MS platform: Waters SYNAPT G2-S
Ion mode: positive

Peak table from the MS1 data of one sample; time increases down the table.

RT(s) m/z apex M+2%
861 275.105 1.7e2 -
862 829.658 2.7e2 -
862 796.734 2.7e2 -
862 815.647 2.5e2 -
862 799.243 1.8e2 -
862 668.619 1.7e2 -
862 827.649 1.7e2 -
863 835.225 3.0e2 -
863 536.167 2.9e2 -
863 836.769 2.6e2 -
863 298.151 2.4e2 -
863 846.701 2.0e2 -
863 822.737 1.6e2 -
863 703.596 1.5e2 -
863 820.726 1.4e2 -
864 570.598 3.6e2 -
864 611.190 3.2e2 -
864 841.661 2.2e2 -
864 782.714 1.7e2 -
864 230.248 1.6e2 -
864 551.502 1.5e2 -
865 810.750 2.8e2 -
865 794.721 2.6e2 -
865 571.599 2.2e2 -
865 413.266 1.9e2 -
865 552.629 1.5e2 -
865 804.665 1.4e2 -
866 226.180 2.7e2 -
866 175.132 2.4e2 -
866 822.750 2.3e2 -
866 523.597 2.3e2 -
866 841.674 2.0e2 -
866 849.766 1.5e2 -
867 829.671 2.3e2 -
867 570.589 1.9e2 -
867 849.776 1.8e2 -
867 815.658 1.5e2 -
867 538.164 1.5e2 -
867 125.071 1.4e2 -
868 824.764 3.3e2 -
868 459.478 2.8e2 -
868 831.671 2.7e2 -
868 836.758 2.2e2 -
868 306.301 2.0e2 -
868 143.036 1.5e2 -
869 843.684 3.4e2 -
869 823.751 2.4e2 -
869 797.735 1.8e2 -
870 848.769 2.6e2 -
870 551.638 2.3e2 -
870 838.772 1.8e2 -
871 711.205 3.3e2 -
871 832.690 2.4e2 -
871 355.066 2.0e2 -
871 138.055 1.8e2 -
871 705.129 1.4e2 -
871 199.183 1.4e2 -
871 281.089 1.4e2 -
873 522.595 2.7e2 -
873 817.673 2.0e2 -
873 423.197 1.6e2 -
873 459.467 1.5e2 -
874 165.114 1.9e2 -
874 375.210 1.8e2 -
874 150.111 1.6e2 -
874 355.286 1.5e2 -
874 139.122 1.4e2 -
875 149.024 2.3e2 -
875 848.758 1.7e2 -
875 503.105 1.5e2 -
876 845.692 3.6e2 -
876 687.206 3.3e2 -
876 831.686 2.5e2 -
876 824.777 1.8e2 -
876 593.443 1.5e2 -
877 693.177 4.4e2 -
877 752.233 3.2e2 -
877 762.223 2.7e2 -
877 823.756 1.4e2 -
878 217.106 3.7e2 -
878 268.299 3.6e2 -
878 537.159 2.1e2 -
879 275.104 1.4e2 -
880 124.086 4.0e2 -
880 846.699 2.3e2 -
880 817.651 2.1e2 -
880 399.252 2.1e2 -
880 825.770 1.5e2 -
881 171.148 3.2e2 -
882 551.636 2.4e2 -
882 187.125 1.9e2 -
882 663.451 1.4e2 -
882 226.104 1.4e2 -
883 346.310 1.8e2 -
883 781.149 1.8e2 -
883 173.079 1.7e2 -
884 836.246 1.6e2 -
885 762.214 2.8e2 -
885 335.340 2.3e2 -
885 341.018 2.2e2 -
885 516.543 2.0e2 -
885 838.786 1.8e2 -
885 836.224 1.5e2 -
885 148.087 1.5e2 -
886 536.162 4.7e2 -
886 226.108 2.5e2 -
886 693.185 2.4e2 -
886 230.139 2.3e2 -
886 810.751 1.5e2 -
886 376.357 1.4e2 -
887 731.138 3.4e2 -
887 552.629 2.3e2 -
887 170.129 1.6e2 -
887 130.158 1.4e2 -
889 665.580 2.2e2 -
889 335.344 1.7e2 -
890 751.234 3.7e2 -
890 688.196 2.9e2 -
891 752.225 2.6e2 -
891 359.240 1.7e2 -
891 174.090 1.5e2 -
892 126.054 2.1e2 -
893 570.456 1.8e2 -
893 637.966 1.5e2 -
894 487.504 4.2e2 -
894 171.150 2.5e2 -
894 332.353 1.4e2 -
895 613.177 2.2e2 -
896 209.175 1.4e2 -
897 176.876 3.1e2 -
899 368.424 2.3e2 -
899 800.244 1.9e2 -
899 339.374 1.7e2 -
899 242.283 1.4e2 -
899 226.108 1.4e2 -
900 614.483 2.2e2 -
901 209.154 2.2e2 -
901 799.250 2.0e2 -
901 705.129 1.8e2 -
902 258.282 2.2e2 -
902 439.170 2.2e2 -
902 613.185 2.1e2 -
902 280.096 1.8e2 -
903 710.215 3.4e2 -
906 182.192 3.1e2 -
906 761.232 2.3e2 -
906 181.169 2.3e2 -
906 199.180 2.0e2 -
907 226.180 3.1e2 -
907 429.238 3.0e2 -
907 375.214 2.9e2 -
907 537.163 2.9e2 -
907 375.098 1.5e2 -
908 693.180 3.6e2 -
908 835.233 3.4e2 -
908 615.954 2.0e2 -
908 346.309 1.9e2 -
908 423.198 1.8e2 -
909 149.023 2.4e2 -
909 271.167 1.8e2 -
909 269.304 1.6e2 -
909 355.285 1.6e2 -
910 515.543 3.8e2 -
910 762.221 3.1e2 -
910 341.019 2.1e2 -
911 570.597 1.8e2 -
911 280.098 1.7e2 -
911 402.096 1.5e2 -
911 189.113 1.5e2 -
911 834.615 1.4e2 -
912 339.372 3.8e2 -
912 226.108 2.5e2 -
912 335.340 2.3e2 -
913 187.126 2.1e2 -
914 613.178 3.1e2 -
914 217.104 2.9e2 -
914 689.198 1.4e2 -
915 799.246 2.3e2 -
915 167.154 1.6e2 -
916 835.231 3.1e2 -
916 126.054 2.7e2 -
916 213.112 1.6e2 -
916 637.466 1.5e2 -
917 731.130 2.3e2 -
917 663.448 2.0e2 -
918 326.377 3.7e2 -
918 780.152 1.7e2 -
918 112.895 1.6e2 -
919 281.089 2.3e2 -
919 209.171 2.0e2 -
919 376.357 1.8e2 -
919 143.039 1.4e2 -
921 538.161 2.1e2 -
921 614.179 2.0e2 -
921 280.095 2.0e2 -
921 129.139 1.7e2 -
922 388.393 3.4e2 -
922 194.156 2.8e2 -
922 310.201 1.9e2 -
923 688.204 2.8e2 -
